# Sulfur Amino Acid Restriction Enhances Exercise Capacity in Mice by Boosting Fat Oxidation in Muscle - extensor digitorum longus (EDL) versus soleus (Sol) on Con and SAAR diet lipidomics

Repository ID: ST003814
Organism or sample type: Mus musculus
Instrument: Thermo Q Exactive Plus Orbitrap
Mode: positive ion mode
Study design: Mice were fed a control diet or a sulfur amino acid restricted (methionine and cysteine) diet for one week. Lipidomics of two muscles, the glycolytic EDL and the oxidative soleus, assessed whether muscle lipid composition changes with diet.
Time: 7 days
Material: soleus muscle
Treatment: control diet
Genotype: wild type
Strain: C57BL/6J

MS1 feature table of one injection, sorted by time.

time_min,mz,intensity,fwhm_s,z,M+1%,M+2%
6.49,441.209,1.5e6,14,-,-,-
6.49,542.316,1.4e6,19,-,-,-
6.49,398.289,8.4e5,54,-,-,-
6.49,380.217,7.6e5,6,-,-,-
6.51,367.172,1.5e6,17,-,-,-
6.51,743.308,1.2e6,13,-,-,-
6.51,515.284,6.1e5,22,-,-,-
6.51,419.238,6.0e5,6,-,-,-
6.51,738.390,4.7e5,39,-,-,-
6.51,397.221,4.6e5,17,-,-,-
6.54,432.295,2.3e6,26,1,22,-
6.54,462.305,1.9e6,18,-,-,-
6.54,325.200,1.8e6,25,-,-,-
6.54,478.264,1.7e6,28,-,-,-
6.54,396.274,1.5e6,13,-,-,-
6.54,255.158,1.4e6,11,-,-,-
6.54,936.500,1.3e6,18,1,43,-
6.54,576.374,1.3e6,83,-,-,-
6.54,499.251,1.0e6,60,-,-,-
6.54,867.418,6.7e5,13,-,-,-
6.54,401.216,5.6e5,21,-,-,-
6.54,384.274,5.1e5,57,-,-,-
6.54,572.342,4.9e5,47,-,-,-
6.54,497.235,4.8e5,40,-,-,-
6.54,705.366,4.4e5,14,-,-,-
6.54,475.309,4.3e5,14,-,-,-
6.54,632.363,4.3e5,66,-,-,-
6.54,412.269,4.1e5,8,-,-,-
6.56,862.463,2.4e6,17,1,43,-
6.56,468.280,2.1e6,17,-,-,-
6.56,490.300,2.1e6,40,-,-,-
6.56,376.211,1.8e6,36,1,25,-
6.56,424.305,1.6e6,14,-,-,-
6.56,333.206,1.1e6,71,-,-,-
6.56,430.243,1.0e6,24,-,-,-
6.56,520.348,9.7e5,50,-,-,-
6.56,490.337,9.0e5,49,-,-,-
6.56,450.321,8.1e5,11,-,-,-
6.56,486.306,8.0e5,47,-,-,-
6.56,466.300,7.6e5,25,-,-,-
6.56,624.394,6.5e5,62,-,-,-
6.56,342.227,5.8e5,56,-,-,-
6.56,631.330,5.8e5,32,-,-,-
6.56,438.321,5.7e5,17,-,-,-
6.56,337.200,5.6e5,49,-,-,-
6.56,441.248,5.2e5,42,-,-,-
6.56,558.420,5.1e5,7,-,-,-
6.56,443.225,5.0e5,13,-,-,-
6.56,494.332,4.4e5,31,-,-,-
6.58,342.263,2.4e6,11,-,-,-
6.58,520.311,1.4e6,78,-,-,-
6.58,550.358,1.2e6,60,-,-,-
6.58,793.382,1.1e6,20,-,-,-
6.58,275.164,9.7e5,20,-,-,-
6.58,328.211,7.5e5,11,-,-,-
6.58,385.221,7.3e5,54,-,-,-
6.58,496.311,6.5e5,29,-,-,-
6.58,339.216,5.3e5,66,-,-,-
6.58,366.263,5.2e5,7,-,-,-
6.58,434.310,4.7e5,21,-,-,-
6.61,368.279,2.5e6,11,-,-,-
6.61,364.232,1.4e6,17,-,-,-
6.61,548.343,1.4e6,106,1,31,-
6.61,304.211,8.2e5,11,-,-,-
6.61,327.180,6.9e5,18,-,-,-
6.61,534.363,6.7e5,78,-,-,-
6.61,420.295,6.4e5,21,-,-,-
6.61,470.311,5.9e5,56,-,-,-
6.61,752.442,5.6e5,57,-,-,-
6.61,464.321,5.4e5,13,-,-,-
6.61,530.295,5.2e5,40,-,-,-
6.61,766.421,5.0e5,53,-,-,-
6.61,319.190,4.4e5,67,-,-,-
6.61,512.321,4.0e5,10,-,-,-
6.61,608.400,3.9e5,14,-,-,-
6.61,549.310,3.7e5,15,-,-,-
6.63,382.243,1.7e6,13,1,37,-
6.63,562.358,1.1e6,73,-,-,-
6.63,920.505,7.9e5,21,-,-,-
6.63,358.222,7.0e5,17,-,-,-
6.63,830.474,6.4e5,42,-,-,-
6.63,634.343,6.2e5,42,-,-,-
6.63,557.293,5.6e5,25,-,-,-
6.63,349.200,5.3e5,56,-,-,-
6.63,618.384,4.9e5,77,-,-,-
6.63,279.159,4.7e5,11,-,-,-
6.63,398.253,4.3e5,18,-,-,-
6.63,257.153,4.3e5,17,-,-,-
6.63,446.238,4.2e5,22,-,-,-
6.63,591.357,3.9e5,11,-,-,-
6.65,488.321,1.8e6,29,1,28,-
6.65,478.300,1.5e6,77,-,-,-
6.65,476.321,1.4e6,32,-,-,-
6.65,446.311,1.3e6,49,-,-,-
6.65,460.326,1.1e6,43,-,-,-
6.65,650.410,9.7e5,68,-,-,-
6.65,392.263,8.9e5,20,-,-,-
6.65,650.374,8.4e5,59,-,-,-
6.65,370.258,7.3e5,46,-,-,-
6.65,634.379,7.3e5,59,-,-,-
6.65,502.301,7.0e5,63,-,-,-
6.65,662.374,7.0e5,56,-,-,-
6.65,321.206,6.3e5,80,-,-,-
6.65,590.389,6.3e5,61,-,-,-
6.65,698.359,5.7e5,15,-,-,-
6.65,814.442,5.7e5,42,-,-,-
6.65,542.368,5.6e5,71,-,-,-
6.65,450.306,5.5e5,14,-,-,-
6.65,692.384,5.5e5,57,-,-,-
6.65,851.424,5.3e5,18,-,-,-
6.65,452.284,5.3e5,14,-,-,-
6.65,798.448,5.0e5,41,-,-,-
6.65,414.248,5.0e5,62,-,-,-
6.65,358.258,4.5e5,22,-,-,-
6.65,842.474,4.3e5,46,-,-,-
6.65,800.463,4.1e5,14,-,-,-
6.65,616.368,3.5e5,14,-,-,-
6.68,394.243,2.5e6,11,-,-,-
6.68,388.268,2.2e6,13,-,-,-
6.68,414.284,1.6e6,24,-,-,-
6.68,548.306,1.5e6,49,-,-,-
6.68,846.468,1.5e6,24,1,44,-
6.68,719.345,1.5e6,20,1,31,-
6.68,502.337,1.3e6,54,1,30,-
6.68,514.337,1.0e6,39,-,-,-
6.68,307.190,1.0e6,34,-,-,-
6.68,351.216,9.8e5,45,-,-,-
6.68,546.327,9.0e5,56,-,-,-
6.68,742.422,9.0e5,20,1,42,-
6.68,796.468,8.7e5,32,-,-,-
6.68,442.279,8.7e5,43,-,-,-
6.68,251.200,8.3e5,73,-,-,-
6.68,777.387,8.3e5,35,-,-,-
6.68,374.217,7.7e5,26,-,-,-
6.68,468.331,7.7e5,43,-,-,-
6.68,604.332,7.6e5,46,-,-,-
6.68,678.405,7.5e5,63,-,-,-
6.68,470.347,7.4e5,78,-,-,-
6.68,422.274,7.3e5,24,-,-,-
6.68,786.411,7.2e5,42,-,-,-
6.68,726.427,6.8e5,52,-,-,-
6.68,830.438,6.7e5,15,-,-,-
6.68,555.277,5.7e5,59,-,-,-
6.68,454.264,5.4e5,8,-,-,-
6.68,676.390,5.3e5,34,-,-,-
6.68,900.480,5.2e5,31,-,-,-
6.68,588.337,5.1e5,56,-,-,-
6.68,918.490,5.0e5,25,-,-,-
6.68,681.388,4.5e5,68,-,-,-
6.68,613.319,4.4e5,43,-,-,-
6.68,263.164,4.4e5,53,-,-,-
6.68,372.237,4.3e5,24,-,-,-
6.68,646.416,4.1e5,56,-,-,-
6.68,560.306,3.9e5,10,-,-,-
6.68,860.448,3.9e5,15,-,-,-
6.68,396.310,3.9e5,7,-,-,-
6.68,734.432,3.7e5,42,-,-,-
6.70,360.237,2.4e6,13,-,-,-
6.70,772.432,2.3e6,32,1,38,-
6.70,461.293,2.0e6,29,-,-,-
6.70,442.316,1.9e6,24,1,28,-
6.70,416.300,1.8e6,13,-,-,-
6.70,622.343,1.6e6,54,1,31,-
6.70,606.348,1.5e6,61,1,26,-
6.70,376.232,1.5e6,36,-,-,-
6.70,462.269,1.4e6,39,-,-,-
6.70,664.390,1.4e6,57,1,38,-
6.70,652.390,1.3e6,53,1,29,-
6.70,711.283,1.2e6,11,1,39,-
6.70,620.364,1.1e6,57,-,-,-
6.70,309.169,1.1e6,17,-,-,-
6.70,516.353,1.1e6,63,-,-,-
6.70,430.316,1.1e6,53,-,-,-
6.70,712.374,1.0e6,46,-,-,-
6.70,458.274,9.9e5,43,-,-,-
6.70,703.350,9.8e5,36,-,-,-
6.70,678.369,9.7e5,47,-,-,-
6.70,629.314,9.5e5,43,-,-,-
6.70,488.285,9.1e5,46,-,-,-
6.70,844.453,8.8e5,35,1,48,-
6.70,752.406,8.7e5,50,-,-,-
6.70,474.269,8.6e5,50,-,-,-
6.70,253.143,8.3e5,13,-,-,-
6.70,604.369,7.8e5,83,-,-,-
6.70,724.411,7.7e5,57,-,-,-
6.70,736.411,7.2e5,59,-,-,-
6.70,708.416,6.7e5,71,-,-,-
6.70,291.195,6.7e5,85,-,-,-
6.70,440.300,6.5e5,26,-,-,-
6.70,297.184,6.4e5,11,-,-,-
6.70,842.437,6.2e5,25,-,-,-
6.70,367.211,6.1e5,56,-,-,-
6.70,734.359,5.6e5,10,-,-,-
6.70,710.432,5.5e5,57,-,-,-
6.70,770.453,5.4e5,45,-,-,-
6.70,687.355,5.3e5,46,-,-,-
6.70,796.432,5.0e5,47,-,-,-
6.70,381.226,4.8e5,22,-,-,-
6.70,454.316,4.8e5,61,-,-,-
6.70,723.435,4.8e5,24,-,-,-
6.70,410.326,4.6e5,7,-,-,-
6.70,916.475,4.4e5,11,-,-,-
6.70,736.447,4.1e5,46,-,-,-
6.70,483.256,4.0e5,10,-,-,-
6.70,904.510,4.0e5,11,-,-,-
6.70,824.464,3.9e5,34,-,-,-
6.72,668.385,1.6e6,25,1,36,-
6.72,645.309,1.5e6,38,-,-,-
6.72,696.380,1.4e6,61,-,-,-
6.72,578.353,1.2e6,61,1,30,-
6.72,666.369,9.6e5,54,-,-,-
6.72,694.400,9.5e5,54,-,-,-
6.72,329.174,9.3e5,13,-,-,-
6.72,696.416,9.1e5,50,-,-,-
6.72,311.221,9.0e5,36,-,-,-
6.72,279.195,9.0e5,43,-,-,-
6.72,768.437,8.0e5,52,-,-,-
6.72,326.196,7.8e5,11,-,-,-
6.72,544.348,6.4e5,57,-,-,-
6.72,425.253,5.7e5,59,-,-,-
6.72,399.141,5.3e5,11,-,-,-
6.72,692.421,4.9e5,77,-,-,-
6.72,750.427,4.9e5,45,-,-,-
6.72,365.232,4.9e5,35,-,-,-
6.72,762.390,4.6e5,10,-,-,-
6.72,390.212,4.4e5,10,-,-,-
6.72,704.421,4.2e5,56,-,-,-
6.72,664.354,3.7e5,31,-,-,-
6.72,514.301,3.7e5,7,-,-,-
6.72,759.377,3.6e5,31,-,-,-
6.72,888.480,3.3e5,8,-,-,-
6.75,325.237,1.5e6,11,-,-,-
6.75,532.311,1.3e6,57,-,-,-
6.75,516.316,1.1e6,50,-,-,-
6.75,251.127,1.1e6,13,-,-,-
6.75,456.295,9.5e5,40,-,-,-
6.75,530.332,8.3e5,83,-,-,-
6.75,768.401,8.0e5,29,-,-,-
6.75,353.232,6.5e5,63,-,-,-
6.75,616.462,5.7e5,15,-,-,-
6.75,794.453,5.4e5,46,-,-,-
6.75,706.400,5.3e5,36,-,-,-
6.75,780.437,5.1e5,56,-,-,-
6.75,761.392,4.5e5,33,-,-,-
6.75,316.211,4.0e5,6,-,-,-
6.75,838.479,3.8e5,24,-,-,-
6.77,334.185,2.4e6,8,-,-,-
6.77,754.421,1.3e6,56,1,38,-
6.77,456.331,1.1e6,35,-,-,-
6.77,770.416,1.1e6,53,1,42,-
6.77,738.426,1.0e6,59,-,-,-
6.77,316.248,9.3e5,8,-,-,-
6.77,756.401,8.9e5,20,-,-,-
6.77,902.495,8.3e5,29,1,44,-
6.77,624.323,7.2e5,18,-,-,-
6.77,826.443,7.2e5,52,-,-,-
6.77,680.421,6.4e5,73,-,-,-
6.77,810.448,6.1e5,42,-,-,-
6.77,780.474,4.8e5,39,-,-,-
6.77,648.358,4.5e5,59,-,-,-
6.77,426.357,4.0e5,13,-,-,-
6.77,481.241,3.9e5,24,-,-,-
6.79,313.237,2.4e6,10,1,22,-
6.79,270.315,1.7e6,8,-,-,-
6.79,320.206,1.6e6,8,-,-,-
6.79,680.384,1.4e6,68,-,-,-
6.79,722.432,1.3e6,29,-,-,-
6.79,412.341,1.1e6,13,-,-,-
6.79,369.227,1.1e6,32,-,-,-
6.79,682.364,1.0e6,46,-,-,-
6.79,386.289,1.0e6,50,-,-,-
6.79,740.406,9.0e5,47,-,-,-
6.79,694.364,8.1e5,53,-,-,-
6.79,281.211,7.6e5,32,-,-,-
6.79,380.226,5.9e5,8,-,-,-
6.79,386.326,5.6e5,7,-,-,-
6.79,884.485,5.2e5,38,-,-,-
6.79,512.358,4.8e5,56,-,-,-
6.79,418.222,4.8e5,18,-,-,-
6.79,697.383,4.8e5,60,-,-,-
6.79,417.211,4.5e5,11,-,-,-
6.79,267.231,4.5e5,7,-,-,-
6.79,391.208,4.3e5,10,-,-,-
6.79,511.295,4.1e5,13,-,-,-
6.79,672.379,4.0e5,10,-,-,-
6.79,515.246,3.5e5,8,-,-,-
6.79,614.389,3.5e5,53,-,-,-
6.79,695.404,3.5e5,15,-,-,-
6.82,504.316,1.5e6,56,-,-,-
6.82,331.154,5.2e5,6,-,-,-
6.82,722.395,5.0e5,60,-,-,-
6.82,976.532,4.8e5,15,-,-,-
6.82,410.274,4.5e5,8,-,-,-
6.82,463.309,3.5e5,7,-,-,-
6.84,323.221,1.7e6,11,-,-,-
6.84,419.239,5.8e5,11,-,-,-
6.84,739.430,3.7e5,31,-,-,-
6.84,356.243,3.6e5,8,-,-,-
6.84,480.316,3.5e5,36,-,-,-
6.86,458.311,1.8e6,38,1,26,-
6.86,828.458,1.1e6,42,1,41,-
6.86,812.463,8.2e5,47,-,-,-
6.86,333.167,7.8e5,10,-,-,-
6.86,255.122,7.4e5,8,-,-,-
6.86,886.500,5.9e5,29,-,-,-
6.86,495.300,4.4e5,10,-,-,-
6.89,272.128,1.4e6,8,-,-,-
6.89,622.379,1.3e6,54,1,30,-
6.89,430.279,1.3e6,60,-,-,-
6.89,267.195,1.0e6,41,-,-,-
6.89,484.326,1.0e6,46,-,-,-
6.89,558.363,9.9e5,38,-,-,-
6.89,706.436,7.6e5,53,-,-,-
6.89,686.396,4.6e5,7,-,-,-
6.89,942.526,2.7e5,20,-,-,-
6.91,265.216,1.6e6,25,-,-,-
6.91,293.211,9.5e5,57,-,-,-
6.91,674.504,9.4e5,15,1,32,-
6.91,289.179,6.2e5,39,-,-,-
6.91,361.201,5.8e5,10,-,-,-
6.91,392.279,5.0e5,7,-,-,-
6.91,868.490,4.5e5,47,-,-,-
6.91,808.432,3.0e5,20,-,-,-
6.91,577.378,3.0e5,8,-,-,-
6.93,311.200,1.0e6,10,-,-,-
6.93,720.416,5.6e5,67,-,-,-
6.93,426.284,5.2e5,60,-,-,-
6.93,381.263,3.8e5,27,-,-,-
6.93,265.133,3.8e5,6,-,-,-
6.93,833.414,3.5e5,17,-,-,-
6.93,667.373,3.2e5,7,-,-,-
6.93,591.358,2.8e5,13,-,-,-
6.96,472.326,1.1e6,60,-,-,-
6.96,606.384,9.9e5,76,-,-,-
6.96,269.174,5.7e5,36,-,-,-
6.96,550.286,4.8e5,20,-,-,-
6.96,503.341,3.1e5,14,-,-,-
6.96,630.421,3.0e5,56,-,-,-
6.96,586.358,2.8e5,13,-,-,-
6.98,594.348,1.9e6,50,1,36,-
6.98,648.395,1.7e6,28,1,32,-
6.98,532.348,1.4e6,39,1,29,-
6.98,335.221,1.3e6,77,-,-,-
6.98,632.400,8.4e5,45,-,-,-
6.98,546.363,8.3e5,50,-,-,-
6.98,636.395,8.2e5,56,-,-,-
6.98,560.379,6.8e5,77,-,-,-
6.98,283.226,6.3e5,18,-,-,-
6.98,514.374,5.5e5,67,-,-,-
6.98,572.379,5.3e5,81,-,-,-
6.98,367.247,5.2e5,39,-,-,-
6.98,351.252,4.9e5,67,-,-,-
6.98,616.405,4.8e5,57,-,-,-
6.98,664.426,4.8e5,41,-,-,-
6.98,782.453,4.7e5,52,-,-,-
6.98,870.469,4.6e5,34,-,-,-
6.98,764.442,4.4e5,38,-,-,-
6.98,854.474,4.3e5,29,-,-,-
6.98,604.405,4.3e5,48,-,-,-
6.98,452.337,3.9e5,14,-,-,-
6.98,419.283,3.9e5,10,-,-,-
6.98,688.426,3.9e5,36,-,-,-
6.98,327.180,3.5e5,7,-,-,-
6.98,748.448,3.4e5,17,-,-,-
6.98,808.469,3.4e5,29,-,-,-
6.98,437.258,3.4e5,8,-,-,-
6.98,578.390,3.3e5,34,-,-,-
6.98,944.506,3.3e5,13,-,-,-
6.98,519.336,3.2e5,7,-,-,-
6.98,866.474,2.9e5,14,-,-,-
6.98,644.400,2.8e5,8,-,-,-
7.00,404.264,2.5e6,31,1,16,-
7.00,486.342,1.0e6,53,-,-,-
7.00,360.180,9.6e5,8,-,-,-
7.00,500.358,8.0e5,71,-,-,-
7.00,620.400,5.9e5,71,-,-,-
7.00,634.416,5.4e5,38,-,-,-
7.00,556.384,5.0e5,63,-,-,-
7.00,378.248,4.8e5,10,-,-,-
7.00,690.405,4.6e5,52,-,-,-
7.00,694.437,4.4e5,25,-,-,-
7.00,602.389,4.3e5,53,-,-,-
7.00,778.458,4.2e5,50,-,-,-
7.00,478.280,4.1e5,13,-,-,-
7.00,630.384,3.8e5,50,-,-,-
7.00,852.495,3.5e5,43,-,-,-
7.00,489.225,3.5e5,7,-,-,-
7.00,618.421,3.5e5,46,-,-,-
7.00,382.331,3.4e5,8,-,-,-
7.00,434.311,3.3e5,38,-,-,-
7.00,588.410,3.1e5,50,-,-,-
7.00,374.290,3.0e5,13,-,-,-
7.00,382.258,3.0e5,6,-,-,-
7.00,674.410,2.9e5,24,-,-,-
7.00,718.437,2.8e5,13,-,-,-
7.03,383.279,9.1e5,11,-,-,-
7.03,412.305,8.3e5,63,-,-,-
7.03,456.368,7.8e5,13,-,-,-
7.03,414.227,4.9e5,6,-,-,-
7.03,369.263,4.5e5,36,-,-,-
